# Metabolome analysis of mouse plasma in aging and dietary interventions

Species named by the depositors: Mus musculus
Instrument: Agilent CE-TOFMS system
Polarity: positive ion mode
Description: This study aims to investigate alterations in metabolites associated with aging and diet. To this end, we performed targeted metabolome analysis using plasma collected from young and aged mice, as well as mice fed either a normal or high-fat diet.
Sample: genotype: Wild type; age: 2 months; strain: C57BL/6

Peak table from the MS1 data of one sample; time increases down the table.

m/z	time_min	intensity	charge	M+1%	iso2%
195.026	34.33	2.4e3	-	-	-
66.855	34.34	3.4e3	-	-	-
203.073	34.36	2.2e3	-	-	-
67.025	34.37	3.1e3	-	-	-
97.202	34.40	2.5e3	-	-	-
297.245	34.41	2.7e3	-	-	-
165.007	34.41	2.2e3	-	-	-
67.002	34.45	3.2e3	-	-	-
67.342	34.47	2.4e3	-	-	-
101.015	34.47	2.3e3	-	-	-
116.996	34.48	4.7e3	-	-	-
182.038	34.48	2.6e3	-	-	-
164.984	34.51	2.4e3	-	-	-
66.230	34.54	8.4e3	-	-	-
68.018	34.54	4.0e3	-	-	-
165.014	34.54	2.6e3	-	-	-
161.059	34.55	3.8e3	-	-	-
66.024	34.56	9.3e3	-	-	-
66.277	34.56	7.2e3	-	-	-
251.073	34.56	2.9e3	-	-	-
297.244	34.56	2.8e3	-	-	-
203.078	34.58	2.7e3	-	-	-
87.080	34.58	2.5e3	-	-	-
66.869	34.60	3.5e3	-	-	-
116.996	34.61	5.2e3	-	-	-
487.365	34.64	2.8e3	-	-	-
83.149	34.64	2.6e3	-	-	-
64.018	34.65	2.6e3	-	-	-
297.239	34.66	3.0e3	-	-	-
385.290	34.67	2.5e3	-	-	-
162.990	34.69	3.9e3	-	-	-
66.761	34.69	3.8e3	-	-	-
64.980	34.69	2.6e3	-	-	-
66.324	34.71	6.6e3	-	-	-
107.069	34.71	3.6e3	-	-	-
85.027	34.73	5.3e3	-	-	-
101.009	34.73	2.8e3	-	-	-
66.568	34.76	5.0e3	-	-	-
182.038	34.76	2.9e3	-	-	-
68.023	34.78	4.1e3	-	-	-
203.073	34.79	2.5e3	-	-	-
183.215	34.79	2.3e3	-	-	-
182.032	34.81	3.2e3	-	-	-
487.358	34.81	3.0e3	-	-	-
65.939	34.83	1.0e4	-	-	-
93.050	34.83	3.6e3	-	-	-
64.019	34.83	3.0e3	-	-	-
68.998	34.85	5.6e3	-	-	-
101.013	34.85	2.3e3	-	-	-
183.210	34.85	2.2e3	-	-	-
55.037	34.87	1.0e4	-	-	-
66.371	34.88	6.3e3	-	-	-
162.995	34.88	4.3e3	-	-	-
66.667	34.88	4.3e3	-	-	-
165.008	34.88	2.5e3	-	-	-
162.990	34.89	4.4e3	-	-	-
64.974	34.89	2.8e3	-	-	-
203.078	34.90	2.9e3	-	-	-
297.245	34.90	2.7e3	-	-	-
125.043	34.90	2.6e3	-	-	-
129.029	34.93	9.7e3	-	-	-
107.072	34.93	3.6e3	-	-	-
67.417	34.93	2.3e3	-	-	-
67.025	34.96	3.2e3	-	-	-
83.149	34.96	2.4e3	-	-	-
182.032	34.98	3.3e3	-	-	-
66.803	34.99	3.7e3	-	-	-
66.987	34.99	3.3e3	-	-	-
65.996	35.03	8.7e3	-	-	-
297.238	35.04	2.9e3	-	-	-
251.073	35.04	2.7e3	-	-	-
487.358	35.05	2.8e3	-	-	-
64.942	35.05	2.2e3	-	-	-
55.037	35.06	1.0e4	-	-	-
66.230	35.07	8.0e3	-	-	-
65.939	35.08	9.6e3	-	-	-
66.931	35.08	3.4e3	-	-	-
67.361	35.08	2.5e3	-	-	-
67.380	35.08	2.4e3	-	-	-
385.291	35.09	2.5e3	-	-	-
66.295	35.10	6.8e3	-	-	-
116.996	35.10	5.2e3	-	-	-
162.995	35.10	3.5e3	-	-	-
66.672	35.13	4.2e3	-	-	-
93.053	35.13	3.2e3	-	-	-
66.587	35.15	4.7e3	-	-	-
67.199	35.15	3.2e3	-	-	-
65.982	35.18	9.4e3	-	-	-
311.254	35.18	4.9e3	-	-	-
65.916	35.19	1.0e4	-	-	-
125.039	35.20	2.9e3	-	-	-
183.215	35.20	2.4e3	-	-	-
487.365	35.21	3.4e3	-	-	-
101.012	35.21	2.2e3	-	-	-
66.371	35.23	6.2e3	-	-	-
68.023	35.23	4.0e3	-	-	-
66.808	35.23	3.9e3	-	-	-
93.049	35.24	3.2e3	-	-	-
93.092	35.25	4.9e3	-	-	-
97.171	35.26	4.6e3	-	-	-
